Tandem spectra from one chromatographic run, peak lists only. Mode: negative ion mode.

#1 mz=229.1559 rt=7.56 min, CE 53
  68.9958 999
  112.9871 309
  182.9896 73

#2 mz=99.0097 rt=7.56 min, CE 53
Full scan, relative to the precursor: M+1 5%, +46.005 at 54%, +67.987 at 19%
  59.4035 207
  59.7445 213
  66.2495 229
  71.0141 565
  91.9890 999

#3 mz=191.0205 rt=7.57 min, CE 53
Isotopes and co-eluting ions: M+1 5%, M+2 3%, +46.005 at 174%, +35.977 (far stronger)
  59.9109 323
  67.0188 492
  71.0142 690
  91.9915 999
  112.9899 775

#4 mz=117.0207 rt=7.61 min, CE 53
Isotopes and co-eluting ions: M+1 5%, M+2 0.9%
  73.0297 999
  99.0098 78
  117.0208 192

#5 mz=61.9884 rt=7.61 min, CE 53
  61.9883 999

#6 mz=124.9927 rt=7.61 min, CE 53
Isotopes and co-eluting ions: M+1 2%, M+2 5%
  79.9578 999
  94.9818 157
  106.9822 54
  124.9929 369

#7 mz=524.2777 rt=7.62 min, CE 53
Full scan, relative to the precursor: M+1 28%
  78.9594 968
  91.9927 329
  95.9230 77
  179.9007 98
  196.9895 72
  524.2779 999

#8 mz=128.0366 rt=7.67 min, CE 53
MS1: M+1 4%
  59.9251 50
  67.9242 72
  91.9906 294
  116.0103 69
  125.9229 70
  128.0368 999

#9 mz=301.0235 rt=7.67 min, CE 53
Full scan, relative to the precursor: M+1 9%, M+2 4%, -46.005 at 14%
  79.9578 999
  94.9818 213
  106.9821 70
  124.9930 334

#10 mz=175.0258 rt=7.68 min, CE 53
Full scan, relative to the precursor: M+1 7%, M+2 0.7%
  53.8955 222
  54.0665 189
  54.0737 192
  87.0093 375
  88.0130 999
  91.9898 959
  115.0046 282

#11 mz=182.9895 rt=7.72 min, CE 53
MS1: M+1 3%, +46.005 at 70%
  68.9958 999
  112.9871 228

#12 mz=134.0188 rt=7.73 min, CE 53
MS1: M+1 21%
  57.9205 499
  61.0795 414
  72.0172 784
  79.9662 528
  91.9920 887
  102.0265 575
  107.0379 703
  116.0083 999
  128.9585 481

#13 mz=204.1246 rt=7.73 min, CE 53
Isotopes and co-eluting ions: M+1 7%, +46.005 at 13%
  69.0555 232
  91.9878 551
  91.9939 999
  149.1030 263
  192.9280 277

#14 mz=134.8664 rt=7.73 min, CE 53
  58.9590 76
  64.0073 74
  65.0148 257
  66.0101 111
  89.0251 153
  91.9931 88
  92.0261 711
  103.8634 86
  125.1093 87
  134.8669 999

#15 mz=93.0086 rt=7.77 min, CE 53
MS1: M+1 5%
  65.0146 887
  93.0104 999

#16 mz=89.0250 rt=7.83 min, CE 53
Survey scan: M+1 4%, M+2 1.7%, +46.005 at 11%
  53.4533 12
  60.7273 14
  64.2500 16
  65.3138 13
  71.0141 43
  86.6886 16
  87.0094 21
  89.0252 999

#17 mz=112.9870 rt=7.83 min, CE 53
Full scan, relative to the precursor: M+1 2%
  68.9959 999
  91.9930 43
  112.9871 34

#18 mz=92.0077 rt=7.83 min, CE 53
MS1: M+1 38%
  53.9630 847
  64.9315 999

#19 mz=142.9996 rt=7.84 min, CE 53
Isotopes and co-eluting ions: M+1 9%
  60.2871 661
  126.2732 922
  135.8417 856
  143.0005 999

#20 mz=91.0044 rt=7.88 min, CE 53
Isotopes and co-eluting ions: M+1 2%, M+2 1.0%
  51.3268 812
  54.6279 808
  55.8753 779
  72.2585 999
  76.7467 919
  77.8829 917

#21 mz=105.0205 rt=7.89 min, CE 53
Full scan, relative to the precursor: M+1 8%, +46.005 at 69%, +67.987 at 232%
  56.9387 125
  59.0138 353
  60.9700 122
  72.9935 347
  75.0091 223
  77.9701 160
  105.0206 999

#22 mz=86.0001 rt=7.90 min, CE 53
  51.4148 100
  53.1974 103
  55.9728 123
  59.1740 105
  65.8770 135
  81.7197 129
  86.0002 999

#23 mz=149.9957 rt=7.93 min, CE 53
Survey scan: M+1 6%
  83.9889 230
  90.1212 207
  91.9901 999
  136.9869 247
  149.9960 607

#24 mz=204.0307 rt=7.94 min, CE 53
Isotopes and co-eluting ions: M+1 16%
  116.0520 906
  131.0390 446
  159.0333 369
  160.0416 999
  195.1158 215

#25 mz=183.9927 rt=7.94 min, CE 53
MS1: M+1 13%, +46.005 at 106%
  59.8882 87
  68.9958 999
  69.9994 406
  75.0423 95
  113.9905 284

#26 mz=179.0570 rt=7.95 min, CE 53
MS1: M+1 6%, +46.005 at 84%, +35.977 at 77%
  59.0137 999
  71.0142 889
  72.0110 487
  91.9912 743

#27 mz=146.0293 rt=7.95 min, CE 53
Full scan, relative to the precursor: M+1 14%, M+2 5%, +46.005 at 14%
  51.5522 690
  52.4469 814
  52.8133 746
  67.7990 926
  69.9349 894
  84.3711 744
  121.6239 873
  121.6460 999

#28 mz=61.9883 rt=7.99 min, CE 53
  61.9883 999

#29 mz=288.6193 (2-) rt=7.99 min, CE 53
  79.9578 723
  80.9659 75
  95.9533 45
  96.9611 999
  106.9821 49
  288.6190 119
  480.2802 175

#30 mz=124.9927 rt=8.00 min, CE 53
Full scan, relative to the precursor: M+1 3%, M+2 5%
  79.9578 33
  80.9657 999

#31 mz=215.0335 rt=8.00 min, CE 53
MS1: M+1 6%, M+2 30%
  51.1934 425
  56.6929 388
  82.2681 518
  91.9904 999
  110.8709 583
  140.3054 652
  149.3891 508
  159.7173 556

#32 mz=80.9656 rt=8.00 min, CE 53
  79.6108 18
  80.9173 45
  80.9656 999

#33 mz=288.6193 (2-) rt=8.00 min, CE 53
  79.9577 759
  80.9656 71
  91.9908 38
  95.9537 40
  96.9611 999
  106.9824 41
  124.0090 31
  288.6207 75
  480.2803 139
  481.2831 70

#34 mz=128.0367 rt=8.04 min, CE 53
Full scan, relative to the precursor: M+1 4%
  61.9417 100
  91.9898 215
  114.8828 115
  128.0369 999

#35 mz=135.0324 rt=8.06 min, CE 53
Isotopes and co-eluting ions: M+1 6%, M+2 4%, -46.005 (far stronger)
  65.0147 328
  66.0099 193
  71.0268 172
  91.9914 456
  92.0264 999
  121.0977 184
  123.9378 197
  135.0329 782

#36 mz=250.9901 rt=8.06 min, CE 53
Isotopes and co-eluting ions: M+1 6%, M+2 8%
  67.0987 88
  80.9657 999
  91.9886 121
  91.9933 124
  235.8106 104

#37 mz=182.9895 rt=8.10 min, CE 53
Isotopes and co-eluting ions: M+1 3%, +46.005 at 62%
  68.9959 999
  112.9871 223

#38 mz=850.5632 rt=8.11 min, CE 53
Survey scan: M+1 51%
  78.9594 999
  97.9740 92
  280.2725 103
  365.1294 119
  750.0438 99
  790.5420 297
  799.2004 114
  850.5679 295

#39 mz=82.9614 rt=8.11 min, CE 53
  55.0102 61
  64.6930 65
  73.0273 76
  73.8317 62
  82.9615 999

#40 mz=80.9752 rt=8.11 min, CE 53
  63.9625 999

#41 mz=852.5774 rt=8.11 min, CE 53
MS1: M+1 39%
  78.9596 999
  91.9865 223
  91.9927 800
  157.1660 119
  208.1642 140
  351.7559 121
  374.2670 135
  474.7039 132
  743.4030 134
  792.5615 287
  852.5812 291

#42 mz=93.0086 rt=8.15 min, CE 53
  50.7832 729
  51.0254 716
  59.0941 912
  59.2454 961
  66.3457 993
  71.0970 991
  87.3133 999

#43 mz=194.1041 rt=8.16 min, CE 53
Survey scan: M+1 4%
  57.0558 110
  57.0806 111
  69.0381 122
  91.9899 999

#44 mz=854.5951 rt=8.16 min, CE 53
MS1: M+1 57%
  66.0216 87
  78.9594 999
  245.9194 111
  263.8844 110
  283.2660 162
  311.2193 131
  317.6547 104
  484.0749 126
  534.9675 115
  795.5825 300

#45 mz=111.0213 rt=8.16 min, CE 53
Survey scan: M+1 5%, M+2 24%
  51.9281 196
  53.0302 195
  91.9896 999
  111.0212 625

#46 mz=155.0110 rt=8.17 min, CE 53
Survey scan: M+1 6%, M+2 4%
  50.1620 386
  55.3020 437
  63.9651 475
  74.5445 421
  81.4736 520
  86.4788 469
  87.4262 483
  87.6182 445
  91.9922 999
  111.0214 857
  112.7656 448

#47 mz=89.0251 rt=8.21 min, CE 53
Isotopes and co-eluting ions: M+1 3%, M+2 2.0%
  59.9868 16
  71.0140 30
  80.1039 18
  89.0251 999

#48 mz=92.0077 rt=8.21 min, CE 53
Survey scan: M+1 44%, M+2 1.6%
  52.8760 779
  56.7965 979
  69.9610 826
  81.6433 924
  81.6827 999

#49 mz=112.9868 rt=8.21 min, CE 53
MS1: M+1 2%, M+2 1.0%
  62.0051 31
  68.9959 999
  91.9923 71
  104.9867 32

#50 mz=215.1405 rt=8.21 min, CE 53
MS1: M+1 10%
  78.8950 242
  91.9898 618
  91.9949 245
  99.0130 261
  171.1520 329
  215.1412 999

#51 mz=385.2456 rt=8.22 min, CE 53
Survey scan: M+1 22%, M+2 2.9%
  76.9899 155
  81.8893 139
  91.9927 999
  116.0732 365
  171.1525 155
  192.2208 167
  341.2549 205
  385.2465 486

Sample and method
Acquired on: Thermo Q Exactive Orbitrap
Preparation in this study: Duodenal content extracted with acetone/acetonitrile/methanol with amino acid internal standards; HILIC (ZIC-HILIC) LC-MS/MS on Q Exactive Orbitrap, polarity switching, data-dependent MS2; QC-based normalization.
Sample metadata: run type: pooled QC; treatment group: Quality Control; sample source: Quality Control; material: Duodenum; chromatography: HILIC; Merck SeQuant ZIC-HILIC (150 x 2.1 mm, 5 µm)
Dataset: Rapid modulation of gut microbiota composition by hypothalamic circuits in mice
